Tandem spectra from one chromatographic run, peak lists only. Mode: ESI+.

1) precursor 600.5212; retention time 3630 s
383.3455 ... 999
384.0132 ... 22
411.4026 ... 143
439.4284 ... 787
582.6337 ... 27
583.5661 ... 24

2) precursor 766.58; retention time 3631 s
91.0540 ... 35
93.0696 ... 30
95.0856 ... 34
102.1278 ... 184
103.1308 ... 56
105.0699 ... 30
119.0853 ... 38
121.1013 ... 33
129.0550 ... 30
133.1014 ... 28
144.1023 ... 28
184.0738 ... 999
203.1799 ... 41
294.3158 ... 27
308.3318 ... 54
340.3218 ... 61
361.2747 ... 211
375.2901 ... 148
378.2793 ... 35
389.3062 ... 149
392.2939 ... 32
406.3084 ... 92

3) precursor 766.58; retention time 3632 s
184.0655 ... 108
294.3431 ... 25
340.3172 ... 35
361.2595 ... 244
375.2719 ... 97
378.3187 ... 241
389.3329 ... 94
392.2785 ... 271
404.3754 ... 21
406.3375 ... 999
581.5729 ... 65
625.6124 ... 191
642.6791 ... 24
668.6183 ... 41
707.7217 ... 32
723.5013 ... 26
747.6718 ... 20
748.6846 ... 250
749.6660 ... 73

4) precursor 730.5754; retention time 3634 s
266.2626 ... 28
313.2794 ... 50
339.2927 ... 56
364.2250 ... 999
364.8514 ... 33
367.3096 ... 365
392.2926 ... 230
418.3115 ... 299
446.3427 ... 24
589.5635 ... 21
712.5795 ... 226

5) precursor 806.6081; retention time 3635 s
91.0541 ... 56
93.0698 ... 77
95.0855 ... 106
105.0699 ... 55
107.0855 ... 62
109.1012 ... 69
119.0857 ... 58
121.1014 ... 96
131.0857 ... 32
133.1015 ... 54
135.1170 ... 75
147.1172 ... 31
161.1328 ... 34
184.0737 ... 178
292.3006 ... 60
320.3317 ... 116
363.2899 ... 31
389.3059 ... 999
390.2773 ... 100
391.3214 ... 110
417.3369 ... 488
418.3088 ... 196

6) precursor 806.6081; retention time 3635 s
320.3323 ... 20
389.3243 ... 351
390.2673 ... 417
391.3102 ... 28
416.3547 ... 86
417.3659 ... 199
418.3203 ... 999
444.4202 ... 31
512.3667 ... 23
665.6387 ... 170
762.6367 ... 39
788.6891 ... 192

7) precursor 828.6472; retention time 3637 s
184.0756 ... 692
309.3144 ... 999
309.9677 ... 26
643.6409 ... 134
666.7885 ... 73
687.7265 ... 37
705.7985 ... 24
741.6793 ... 31
785.6750 ... 231
810.6653 ... 34

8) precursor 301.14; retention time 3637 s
92.9948 ... 17
126.1358 ... 15
157.0884 ... 18
208.1211 ... 15
240.2326 ... 107
244.2504 ... 15
282.3149 ... 36
301.1414 ... 999

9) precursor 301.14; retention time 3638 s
135.1248 ... 89
149.0416 ... 50
168.1255 ... 136
171.1950 ... 250
197.9326 ... 246
199.1657 ... 58
203.2483 ... 265
215.2460 ... 144
241.0922 ... 73
244.2825 ... 88
255.2210 ... 403
257.2113 ... 184
259.1985 ... 235
265.2754 ... 193
273.0283 ... 44
283.2577 ... 999
284.3025 ... 836

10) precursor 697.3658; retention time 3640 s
323.3265 ... 999
340.0827 ... 293
678.9592 ... 47
680.3041 ... 763

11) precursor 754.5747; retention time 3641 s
294.3456 ... 27
363.3567 ... 296
364.2990 ... 65
391.7144 ... 70
392.3464 ... 999
393.0507 ... 23
613.6238 ... 31
736.6479 ... 161

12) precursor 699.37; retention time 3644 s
305.3436 ... 146
324.3723 ... 307
325.3624 ... 343
340.3625 ... 83
342.0393 ... 166
419.4818 ... 72
425.4310 ... 227
426.4830 ... 328
440.4416 ... 81
453.4563 ... 99
454.4294 ... 411
475.4434 ... 188
524.6574 ... 273
551.6724 ... 150
552.6249 ... 260
568.7346 ... 158
655.8552 ... 90
662.7681 ... 73
663.9094 ... 77
681.1955 ... 587
681.8380 ... 447
682.5103 ... 999

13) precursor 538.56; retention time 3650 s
95.0854 ... 14
183.1748 ... 94
211.2057 ... 21
239.2375 ... 670
252.2695 ... 19
266.2846 ... 17
267.2687 ... 568
270.2798 ... 29
272.2951 ... 29
282.2798 ... 16
284.2953 ... 99
295.3001 ... 14
300.3273 ... 30
312.3266 ... 39
323.3312 ... 53
520.5456 ... 221
538.5551 ... 999

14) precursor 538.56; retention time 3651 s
183.2211 ... 72
211.2423 ... 22
239.2311 ... 891
252.2516 ... 23
254.3181 ... 67
267.2735 ... 972
270.2411 ... 86
272.2272 ... 129
281.3167 ... 22
282.2682 ... 100
284.2921 ... 187
294.3575 ... 29
298.3065 ... 40
300.3376 ... 169
312.3388 ... 96
323.4014 ... 89
505.1504 ... 36
520.6385 ... 999
521.6241 ... 97

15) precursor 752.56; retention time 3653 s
164.0243 ... 26
184.0482 ... 65
185.0747 ... 31
186.1132 ... 21
361.2847 ... 116
364.3174 ... 90
386.2998 ... 40
389.3949 ... 54
392.3165 ... 456
414.3484 ... 32
589.6752 ... 40
611.7108 ... 64
629.6545 ... 29
665.7405 ... 21
709.6559 ... 999
734.7938 ... 91

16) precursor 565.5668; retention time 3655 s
281.2961 ... 269
282.2799 ... 980
299.3065 ... 451
309.3273 ... 262
310.3114 ... 999
327.3379 ... 439
565.5684 ... 56

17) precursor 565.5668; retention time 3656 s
267.3160 ... 77
282.2952 ... 542
284.3341 ... 23
299.3337 ... 856
310.3389 ... 571
327.3822 ... 999
509.3791 ... 51
546.7333 ... 66
547.6248 ... 646
548.6212 ... 148

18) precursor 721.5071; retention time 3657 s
184.1329 ... 999
185.0805 ... 127
371.1208 ... 83
378.3422 ... 53
397.4180 ... 60
408.6644 ... 42
478.7045 ... 41
479.6974 ... 51
503.5103 ... 66
575.5696 ... 51
606.7246 ... 202
630.9921 ... 77
634.9928 ... 48
661.9423 ... 85
663.5252 ... 470
665.5948 ... 72
675.7537 ... 87
676.7662 ... 33
686.7646 ... 51
694.7078 ... 30
703.9792 ... 229
704.8942 ... 248

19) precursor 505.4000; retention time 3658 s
109.1024 ... 71
111.1053 ... 44
127.1579 ... 44
149.1764 ... 33
165.1950 ... 93
169.0860 ... 25
179.1788 ... 57
249.1850 ... 37
267.2528 ... 52
268.2411 ... 24
289.2958 ... 34
291.2851 ... 26
323.3378 ... 104
435.4478 ... 24
445.3943 ... 45
447.6886 ... 48
459.0965 ... 30
469.5673 ... 72
478.6972 ... 22
487.5423 ... 999
488.5717 ... 189
496.9889 ... 46

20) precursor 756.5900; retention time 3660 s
339.2795 ... 50
364.2878 ... 92
365.2898 ... 26
367.3548 ... 291
390.2838 ... 999
392.2948 ... 63
393.3067 ... 100
394.3076 ... 43
418.3111 ... 252
444.3330 ... 32
446.3654 ... 42
615.6374 ... 295
738.6813 ... 197

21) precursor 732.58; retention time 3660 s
95.0855 ... 37
97.1011 ... 44
184.0737 ... 999
266.2850 ... 29
295.3188 ... 34
313.2741 ... 67
314.2775 ... 97
315.2808 ... 50
339.2897 ... 450
340.2932 ... 775
341.2963 ... 454
364.2614 ... 68
365.2656 ... 85
366.2681 ... 50
367.3214 ... 361
368.3246 ... 649
369.3277 ... 455
392.2931 ... 74
393.2964 ... 126
394.2993 ... 72
591.5726 ... 201
714.5715 ... 29

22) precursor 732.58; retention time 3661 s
184.0863 ... 107
266.3141 ... 21
339.3593 ... 138
340.3626 ... 173
341.3571 ... 110
364.3291 ... 389
365.3238 ... 517
366.3027 ... 314
367.3647 ... 103
368.3708 ... 193
369.3934 ... 130
392.3551 ... 423
393.3521 ... 724
394.3635 ... 400
418.4080 ... 54
419.3867 ... 103
420.3724 ... 82
591.6783 ... 999
714.6728 ... 461

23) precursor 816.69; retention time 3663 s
125.0001 ... 54
184.0738 ... 999
185.0773 ... 300
186.0781 ... 209

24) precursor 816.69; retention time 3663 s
184.0333 ... 999
185.0454 ... 373
186.0263 ... 230
187.0510 ... 22
309.3188 ... 21
631.6339 ... 79
794.8962 ... 25
798.7804 ... 347

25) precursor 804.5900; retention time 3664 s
91.0541 ... 24
93.0698 ... 25
107.0855 ... 20
119.0857 ... 27
121.1014 ... 21
131.0858 ... 21
133.1014 ... 21
164.0087 ... 39
184.0738 ... 348
185.0775 ... 75
186.0782 ... 33
322.3472 ... 62
385.2746 ... 999
420.3246 ... 222
641.5867 ... 23
663.5687 ... 24
760.5342 ... 35
761.5452 ... 77

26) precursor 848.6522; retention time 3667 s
184.0477 ... 999
526.3127 ... 106
562.5333 ... 30
663.6710 ... 77
707.6124 ... 263
788.6468 ... 25
789.7050 ... 88
831.8488 ... 22

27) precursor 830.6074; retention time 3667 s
91.0541 ... 70
93.0698 ... 66
95.0854 ... 47
105.0698 ... 47
107.0855 ... 38
117.0701 ... 39
119.0855 ... 56
121.1012 ... 30
125.0003 ... 27
131.0858 ... 60
133.1014 ... 57
145.1013 ... 51
147.1171 ... 28
159.1175 ... 28
184.0737 ... 970
185.0774 ... 149
186.0783 ... 41
309.2784 ... 26
310.2826 ... 30
348.3629 ... 149
385.2744 ... 999
446.3396 ... 252

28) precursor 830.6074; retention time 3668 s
184.1353 ... 20
385.3152 ... 238
446.3613 ... 999
447.1180 ... 29
645.6276 ... 41
689.7167 ... 31
812.7115 ... 134

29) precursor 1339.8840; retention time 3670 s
632.6954 ... 460
639.6868 ... 141
650.9322 ... 167
774.6898 ... 284
787.8719 ... 138
836.6436 ... 129
846.6967 ... 135
956.7944 ... 999
971.6871 ... 208
974.8644 ... 435
1020.7957 ... 214
1055.8097 ... 209
1118.4626 ... 303
1136.8180 ... 103
1153.2473 ... 174
1177.9772 ... 768
1249.1125 ... 269
1298.4026 ... 445
1304.2307 ... 130
1305.2634 ... 200
1321.8589 ... 835
1330.7317 ... 187

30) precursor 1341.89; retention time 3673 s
748.8908 ... 441
769.6666 ... 251
770.8139 ... 207
774.8090 ... 806
775.6922 ... 260
776.5939 ... 284
874.8756 ... 620
958.0073 ... 386
972.7217 ... 221
973.8099 ... 292
1035.4844 ... 236
1053.4373 ... 222
1120.0377 ... 522
1120.9160 ... 446
1137.8472 ... 348
1138.8152 ... 275
1179.4547 ... 201
1262.7783 ... 286
1282.9912 ... 264
1315.6194 ... 207
1323.7324 ... 999
1324.7003 ... 224

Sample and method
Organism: Homo sapiens
Instrument: LTQ Orbitrap Velos
Run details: method: lipidomics, positive mode, HSS T3 column, LTQ Orbitrap Velos; material: primary human microvascular endothelial cells; time: 36 h; treatment: mock infection; extract: MPLEx chloroform phase (lipids)
Data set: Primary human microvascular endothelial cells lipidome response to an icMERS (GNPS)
